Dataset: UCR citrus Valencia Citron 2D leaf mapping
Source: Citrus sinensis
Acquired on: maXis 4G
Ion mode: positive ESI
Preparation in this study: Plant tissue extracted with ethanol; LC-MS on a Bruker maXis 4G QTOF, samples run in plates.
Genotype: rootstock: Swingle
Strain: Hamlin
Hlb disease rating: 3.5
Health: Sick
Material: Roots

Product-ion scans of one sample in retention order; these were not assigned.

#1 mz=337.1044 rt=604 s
337.1069 999
331.2148 153
313.2033 97
280.0875 88
335.2239 83
331.1677 74
116.0034 65
303.2439 65
306.3164 62
332.2383 62
282.0468 56
308.1723 56
237.2382 55
312.2266 55
163.0468 53
333.2371 53
236.0777 47
295.0963 47
241.2128 46
166.9789 42
231.8756 42
335.1813 42

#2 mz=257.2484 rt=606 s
257.2504 999
229.0481 319
227.0710 195
103.0743 170
243.0643 170
85.1019 122
139.1078 122
230.0507 96
244.0718 88
97.0990 86
205.0511 80
240.0216 78
233.8991 74
123.1198 70
173.0660 70
242.0613 70
251.9101 70
135.1188 68
145.1219 68
100.1220 66
181.1597 64
158.0379 60

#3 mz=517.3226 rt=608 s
250.1585 999
517.3235 156
251.1646 155
235.1346 134
234.1279 52
499.3000 51
196.1090 50
220.1070 48
400.2588 47

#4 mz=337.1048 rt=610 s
337.1091 999
196.2046 132
335.2551 122
199.9847 119
252.2698 95
295.0630 91
311.0522 91
155.0822 78
317.2487 78
203.1803 71
128.9850 64
190.1704 64
196.1235 64
137.1368 61
266.1546 61
303.8662 61
202.8848 51

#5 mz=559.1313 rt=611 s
559.1319 999
373.0984 222
371.1009 94
225.0446 92
357.0689 83
301.0603 58
287.0083 55
372.0988 50
223.0629 43
224.0606 42
300.0605 42
355.0686 41
299.0627 38
374.0947 37
226.0442 34
209.0336 30
227.0380 27
285.0071 25
299.0873 25
557.3098 24
207.0359 21
439.7517 21

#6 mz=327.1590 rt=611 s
327.1557 999
239.0724 214
271.0942 172
241.0531 157
297.1058 116
259.0962 111
184.0892 105
243.8807 87
211.0781 85
285.1079 85
256.0701 83
265.0783 79
170.0052 74
242.0502 72
127.1089 68
306.0703 65
273.1115 63
285.0380 63
100.8620 59
142.0816 57
161.0572 57
261.8996 57

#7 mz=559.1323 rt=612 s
559.1304 999
373.0981 125
223.0639 90
225.0592 74
357.0718 59
371.0974 44
372.1026 41
224.0650 36
226.0416 32
374.1016 32
227.0431 30
299.0721 29
356.0707 28
297.0798 26
358.0641 26
301.0615 23
375.0988 23
287.0027 19
355.0718 18
300.0632 17
285.0095 17
302.0581 15

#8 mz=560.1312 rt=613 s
560.1315 999
373.1039 176
374.0991 105
372.1054 89
225.0553 86
301.0535 79
223.0658 61
224.0682 48
375.1016 48
357.0717 48
91.0661 46
300.0642 44
356.0727 37
371.1129 37
227.0471 36
557.4293 35
226.0561 32
358.0615 28
227.0233 26
303.0590 26
440.0451 24
283.0502 23

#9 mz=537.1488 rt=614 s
371.1006 999
223.0638 998
355.0710 733
299.0623 716
252.1746 673
285.0091 666
225.0435 661
372.1055 403
356.0724 288
357.0671 243
373.0959 213
287.0112 170
266.9995 166
227.0366 154
297.0808 136
284.0282 120
281.0505 119
224.0642 111
226.0418 111
286.0128 110
283.0347 100
359.0244 98

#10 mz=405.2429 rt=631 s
405.2427 999
243.1021 475
244.1041 155
227.0715 85
211.0762 64
373.2142 60
185.0565 52
243.0593 50
307.2780 42
267.1051 41
403.1840 40
283.1414 37
210.8485 36
189.0598 33
161.0684 31
144.0583 30
166.0807 30
157.9831 28
332.1453 26
353.8211 26
172.9568 25
197.0699 25

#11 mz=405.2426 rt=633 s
405.2439 999
243.0993 219
307.0352 101
331.9593 99
364.7669 85
260.7885 77
185.0625 74
375.2297 68
205.1953 66
220.8950 66
162.9059 63
287.0396 63
161.9826 60
331.1773 60
267.9975 57
369.9072 57
312.0250 55
340.8370 52
356.8374 52
159.0508 49
335.1349 49
161.0575 47

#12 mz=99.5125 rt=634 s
88.0054 999
97.0296 383
97.0105 314
88.0267 290
79.9534 221

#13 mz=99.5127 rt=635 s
97.0110 999
88.0056 419
89.0039 152
76.9310 119
96.0123 97
93.0019 93

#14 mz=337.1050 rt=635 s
337.1044 999
290.8975 118
325.0391 93
290.8450 90
295.0256 90
162.9089 86
165.8740 83
215.0877 83
335.2009 83
335.3125 80
247.0975 73
120.0034 62
188.9338 59
307.8896 59
335.2310 59
254.8761 55
245.8766 52
288.8505 48

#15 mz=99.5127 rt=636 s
97.0104 999
88.0039 184
98.0120 121
97.0707 97

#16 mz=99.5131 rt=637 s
97.0101 999
88.0014 506
81.8709 493
79.0171 337

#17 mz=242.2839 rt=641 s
207.7669 999
91.9667 841
95.0910 789
219.0604 710
220.9019 710
240.2253 684
207.8901 657
212.9088 631
235.0741 631
193.0012 605
187.0453 578
236.9176 552
220.0240 526
118.9573 473
201.9698 447
139.9870 421
171.0170 421
224.1067 421
238.8821 394
96.9592 342

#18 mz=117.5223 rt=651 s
112.9540 999
76.9345 345
74.9331 291

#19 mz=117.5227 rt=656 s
110.9612 999
94.9411 849

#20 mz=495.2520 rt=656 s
495.2503 999
335.1283 324
336.1298 74
315.2935 48
462.4557 47
311.9429 42
424.7161 35
338.1366 34
492.3331 34
385.7122 30
383.7555 28
450.0731 28
452.7296 28
444.7055 27
449.7202 27
489.2815 27
212.9690 26
229.0883 26
448.7405 26
123.0771 24
346.0240 24
358.8441 24

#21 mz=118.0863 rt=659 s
118.0863 999
76.9329 119

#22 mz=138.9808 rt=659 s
116.9733 999
138.9787 218
123.8838 200
117.9497 123

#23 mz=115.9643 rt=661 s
115.9634 999
74.9373 416

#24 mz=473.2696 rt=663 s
313.1421 999
473.2741 398
314.1444 300
259.0985 218
271.0974 194
257.0790 187
203.0312 127
471.2435 82
417.2101 77
215.0308 71
159.0496 68
418.2104 66
215.0693 65
255.0651 61
301.0495 58
136.0094 49
229.0840 49
227.1867 47
284.1021 47
226.0815 45
406.8439 44
115.9656 42

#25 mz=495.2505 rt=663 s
495.2518 999
335.1255 726
408.7888 175
335.0824 100
390.7811 95
382.3729 86
425.6985 83
245.0398 75
268.1186 72
336.1441 72
474.9106 69
170.9825 66
234.8988 66
314.8528 66
327.9601 63
358.2211 63
253.1141 60
353.1285 60
201.1566 57
267.1002 57
394.7407 57
451.7636 57

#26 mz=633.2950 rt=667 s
633.2962 999
338.1014 673
587.2544 582
310.1064 340
588.2570 290
250.1577 237
340.1157 159
357.0665 121
373.1021 99
371.1033 90
223.0636 76
339.1054 75
225.0436 60
248.1472 58
301.0609 56
503.1958 55
294.0784 53
361.0256 50
234.1275 50
311.1071 47
233.1229 46
372.0996 45

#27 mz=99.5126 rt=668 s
97.0094 999
99.5154 501
88.0046 121
97.1484 98
83.0832 63

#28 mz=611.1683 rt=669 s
371.0999 999
355.0714 850
223.0643 544
225.0450 411
285.0110 394
299.0602 302
372.0936 288
167.0567 286
445.1264 265
359.0301 251
356.0716 205
373.1020 197
446.1290 166
266.9994 140
149.0420 136
303.0159 109
357.0629 105
297.0835 96
360.0285 96
227.0304 87
207.0308 85
281.0534 81

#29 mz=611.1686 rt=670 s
371.0994 999
355.0733 753
285.0105 522
223.0620 409
299.0626 379
445.1198 307
356.0798 295
372.0968 276
357.0699 265
283.0283 163
372.0623 155
371.0554 140
131.0885 136
386.8848 132
224.0490 129
266.9956 125
561.8056 121
355.0253 117
447.1937 117
281.0517 114
158.0760 106
225.0318 106

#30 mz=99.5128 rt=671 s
97.0091 999
88.0055 620
98.0047 258
92.9505 161
97.0853 105

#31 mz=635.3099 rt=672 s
338.1061 999
635.3140 930
589.2659 902
310.1061 622
633.2944 570
250.1587 335
339.1047 299
587.2529 230
340.1226 216
633.1797 210
252.1730 183
311.1127 183
633.1288 183
376.1175 158
590.2686 158
588.2574 152
254.1824 133
324.1174 130
267.0504 127
334.0936 122
82.9452 113
335.1054 105

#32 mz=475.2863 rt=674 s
475.2862 999
313.1448 678
259.0963 281
314.1487 246
257.0833 168
419.2223 159
271.0986 104
297.1054 87
217.0509 72
311.1388 72
323.1298 66
245.0811 65
161.1341 61
215.0697 61
203.0335 57
243.0659 50
247.0963 46
260.0987 46
187.0740 41
315.1415 37
229.1937 36
250.9915 36

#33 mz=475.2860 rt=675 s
475.2838 999
313.1438 961
257.0833 212
259.0969 199
314.1473 187
203.0361 162
271.0970 115
273.1156 103
419.2174 102
229.0853 77
363.1635 71
311.1371 70
285.1142 68
215.0314 63
161.1319 61
297.1129 58
241.0477 54
217.0468 52
272.1055 46
323.1245 45

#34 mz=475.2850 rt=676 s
475.2863 999
313.1445 930
271.0955 128
259.0992 119
203.0334 102
314.1472 102
419.2210 99
273.1133 77
229.0855 65
257.0840 64
313.1017 61
297.1090 59
175.0417 58
314.0756 47
293.1160 41
315.1684 41
217.0498 40
299.1248 37

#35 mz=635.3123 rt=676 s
338.1007 999
589.2692 782
635.3116 743
310.1148 526
590.2690 275
252.1813 214
250.1551 207
587.2693 204
253.1808 201
196.1135 186
633.2863 180
339.1117 157
340.1100 154
296.0810 141
549.2392 123
591.2733 92
589.1544 89
304.8876 84
556.3509 84
607.0009 84
313.1158 78
231.0707 73

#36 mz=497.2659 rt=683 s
497.2661 999
335.1285 125
495.2847 88
435.7663 42
268.1170 41
258.8302 38
448.2066 38
447.7392 35
467.1143 34
479.2599 34
265.8423 31
297.1465 31
162.9030 30
194.0927 30
393.6896 30
250.0398 29
304.9070 29
335.0936 27
177.9984 26
244.1418 26
281.1185 26
453.7466 26

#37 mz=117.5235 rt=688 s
97.0060 999
76.9340 810
106.0158 621

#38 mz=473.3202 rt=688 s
361.1947 999
473.3192 706
417.2513 513
249.0698 434
305.1303 408
362.1885 157
361.1584 116
363.1960 103
417.1929 83
337.1167 78
415.9950 67
303.1158 60
313.1357 60
376.1254 60
471.6954 52
164.9221 51
306.1328 45
137.0108 43
353.0103 43
451.1432 42

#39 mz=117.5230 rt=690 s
76.9340 999
115.9628 599
103.9408 575

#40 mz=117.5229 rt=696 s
96.5137 999
104.0173 866

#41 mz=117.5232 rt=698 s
94.9454 999
85.0430 724
76.9217 649
112.9547 599
76.9338 425
115.9611 400

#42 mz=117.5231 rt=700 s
115.9631 999

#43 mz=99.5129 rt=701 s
97.0100 999
79.0000 232
88.0041 195
98.0054 118
89.0026 100
92.9441 81

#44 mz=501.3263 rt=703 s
250.1610 999
234.1262 150
235.1387 142
251.1669 123
302.8326 105
360.7894 79
250.2696 65
252.1756 65
249.3157 61
167.0675 57
192.0791 57
279.9146 57
247.0040 51
204.0797 49
220.1117 49
224.1394 47
286.0536 44
382.7653 44
437.1039 44
263.1307 42
322.8606 40
499.3054 40

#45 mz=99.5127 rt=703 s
97.0096 999
98.0096 139
88.0025 133

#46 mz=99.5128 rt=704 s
97.0108 999
88.0051 226

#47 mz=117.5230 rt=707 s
79.9004 999
94.9459 676

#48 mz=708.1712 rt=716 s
708.1693 999
374.0994 133
299.0617 84
225.0439 80
357.0730 75
361.0263 58
355.0707 57
360.0314 57
373.1079 55
372.1048 50
705.2245 49
431.0804 47
223.0677 43
284.8139 43
194.0719 41
287.0034 40
356.0710 38
445.1425 35
371.1047 34
612.4568 33
118.9739 32
301.0678 31

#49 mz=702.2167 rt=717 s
371.1021 999
299.0648 811
355.0691 581
357.0706 531
445.1194 460
429.0904 430
223.0667 385
359.0256 385
297.0836 372
446.1226 272
577.5209 263
225.0424 255
356.0717 230
190.9048 209
520.1498 209
578.5262 209
167.0596 201
281.0485 196
285.0130 184
286.0068 176
447.1156 176
313.1428 171

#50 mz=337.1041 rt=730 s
337.1011 999
335.2163 78
272.8748 58
103.0114 50
292.8813 50
276.8652 48
180.8703 43
335.2561 43
137.1306 41
254.8870 41
308.9323 41
300.8617 39
277.2852 35
290.8537 35
306.8677 35
335.1264 35
240.2335 32

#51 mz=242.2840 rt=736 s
242.2809 999
202.0590 150
189.8631 118
226.9799 114
221.0129 111
181.1970 100
207.8838 100
189.0581 82
235.9138 78
139.9809 71
170.0856 71
175.0376 68
215.8906 64

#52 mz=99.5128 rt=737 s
97.0108 999
89.0034 164
89.0824 153
98.0068 147
92.9496 104

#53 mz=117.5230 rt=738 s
94.9438 999
76.9331 782
93.9628 565

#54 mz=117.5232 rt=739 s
76.9336 999
104.9333 999

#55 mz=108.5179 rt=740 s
108.5195 999
99.5133 620
98.0167 322
97.5116 177

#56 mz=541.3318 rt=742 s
381.2057 999
541.3303 656
382.2110 252
325.1450 67
353.2139 62
339.1597 61
241.0918 56
340.1561 43

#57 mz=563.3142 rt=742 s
563.3129 999
403.1885 570
404.1918 189
526.0627 56
334.9568 52
319.1980 47
174.1093 45
80.9457 43
382.7639 43
469.3028 43
175.1087 42
205.0917 42
382.8453 37
137.1273 35
163.8923 34
276.7669 33
363.9225 33
250.8971 31
319.0499 31
101.0976 30
206.8696 30
291.0058 30

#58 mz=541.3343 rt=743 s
381.2070 999
541.3329 736
382.2075 184
339.1539 66
184.8913 61
259.0981 50
151.0781 49
283.1009 49
283.2816 43
273.2558 42
163.0760 41

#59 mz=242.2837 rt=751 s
242.2806 999
125.1400 133
220.8690 127
150.1015 105
174.1463 101
165.0970 82
199.1173 82
85.0934 79
210.0766 76
114.9813 73
90.9749 70
169.0725 70
189.8744 70
225.1062 70
196.9678 63
158.0356 60
189.0555 60
202.0916 60
228.8397 60
133.9748 54
235.8724 51
226.0703 48

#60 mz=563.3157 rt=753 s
563.3140 999
403.1863 439
404.1943 269
285.3131 197
399.1634 170
532.1905 170
560.5293 166
125.0318 161
188.9102 130
320.8577 130
268.1681 125
349.7837 125
523.9888 116
132.9744 112
549.6641 107
184.8524 103
163.0266 99
290.1443 94
369.1744 94
378.7335 94
398.2631 94
561.3706 94

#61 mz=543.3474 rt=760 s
543.3469 999
381.2072 901
382.2090 233
313.1473 163
522.4896 144
325.1401 133
353.2231 133
243.0998 106
250.2560 99
269.1136 66
265.0842 63
245.0984 61
270.0883 59
306.8997 59
403.1909 59
424.2242 59
222.9738 57
326.1463 57
490.1982 57
213.0882 55
427.1302 55
228.8786 53

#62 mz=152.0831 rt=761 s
152.0836 999
83.0613 151
124.0839 151
123.0934 105
134.0733 101
135.0947 96
125.0471 87
110.0716 82

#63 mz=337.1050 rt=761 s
337.1040 999
80.9494 97
275.9757 62
312.1895 58
142.0874 53
279.2470 49
308.8814 49
334.8907 49
335.2032 44
190.9035 42
318.3006 42
321.3094 42
321.1756 39
314.0744 37
